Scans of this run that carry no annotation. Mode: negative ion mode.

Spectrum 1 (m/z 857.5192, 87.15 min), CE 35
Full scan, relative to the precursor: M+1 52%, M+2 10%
241.119 ... 10 / 269.057 ... 3
279.348 ... 92 / 297.113 ... 11
379.412 ... 3 / 386.194 ... 4
415.276 ... 62 / 433.455 ... 4
577.332 ... 100 / 595.380 ... 19
770.427 ... 3 / 811.645 ... 3
839.700 ... 3

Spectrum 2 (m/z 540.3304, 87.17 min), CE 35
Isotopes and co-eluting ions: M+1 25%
480.324 ... 100

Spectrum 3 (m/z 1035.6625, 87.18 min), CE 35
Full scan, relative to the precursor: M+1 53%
407.257 ... 50 / 498.299 ... 47
705.608 ... 29 / 792.288 ... 33
861.629 ... 38 / 912.910 ... 100
953.050 ... 37 / 1019.532 ... 37

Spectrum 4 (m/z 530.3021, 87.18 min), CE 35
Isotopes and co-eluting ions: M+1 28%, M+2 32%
480.332 ... 100

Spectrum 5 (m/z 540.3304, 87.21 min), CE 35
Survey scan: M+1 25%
480.323 ... 100

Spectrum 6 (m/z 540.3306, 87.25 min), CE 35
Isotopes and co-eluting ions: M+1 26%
480.379 ... 100

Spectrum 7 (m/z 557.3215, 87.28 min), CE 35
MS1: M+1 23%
292.938 ... 8 / 296.182 ... 4
345.025 ... 3 / 409.227 ... 7
443.328 ... 8 / 471.040 ... 5
480.323 ... 100 / 485.247 ... 4
488.440 ... 4 / 489.426 ... 4
492.984 ... 5 / 497.477 ... 5
511.552 ... 6 / 513.214 ... 40
517.135 ... 3 / 529.589 ... 8
539.414 ... 31

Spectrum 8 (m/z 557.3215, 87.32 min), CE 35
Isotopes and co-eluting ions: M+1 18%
349.277 ... 3 / 359.429 ... 4
409.414 ... 7 / 437.149 ... 4
438.712 ... 4 / 440.372 ... 4
451.458 ... 6 / 467.484 ... 5
480.420 ... 100 / 493.121 ... 6
495.312 ... 12 / 497.119 ... 6
499.353 ... 3 / 511.391 ... 8
513.251 ... 46 / 521.371 ... 4
528.774 ... 3 / 538.480 ... 8
539.400 ... 21

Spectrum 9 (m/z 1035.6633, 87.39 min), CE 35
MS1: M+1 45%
475.235 ... 62 / 704.278 ... 100
745.775 ... 49 / 817.532 ... 57
999.552 ... 83 / 1003.146 ... 46
1005.474 ... 62 / 1033.475 ... 45

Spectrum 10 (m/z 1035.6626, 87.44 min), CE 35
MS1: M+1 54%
660.718 ... 52 / 704.581 ... 83
705.702 ... 42 / 779.103 ... 27
793.445 ... 37 / 871.340 ... 46
931.463 ... 36 / 974.964 ... 43
1017.336 ... 100

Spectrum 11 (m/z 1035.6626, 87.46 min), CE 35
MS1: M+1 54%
481.669 ... 42 / 657.238 ... 100
685.903 ... 80 / 792.924 ... 99
1019.124 ... 26

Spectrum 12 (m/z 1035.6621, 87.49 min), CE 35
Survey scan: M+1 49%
393.035 ... 33 / 460.828 ... 22
471.268 ... 21 / 619.053 ... 33
703.774 ... 35 / 860.759 ... 28
931.664 ... 26 / 992.316 ... 100
999.252 ... 15 / 1015.181 ... 45

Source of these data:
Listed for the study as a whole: Petroselinum crispum, blank sample
Acquired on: LTQ-FT (Thermo Fisher Scientific)
Sample: treatment: greenhouse grown, 34S labeled; tissue: shoot; cultivar: Paramount; organism: Petroselinum crispum
Data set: LC-MS analysis of parsley
Repository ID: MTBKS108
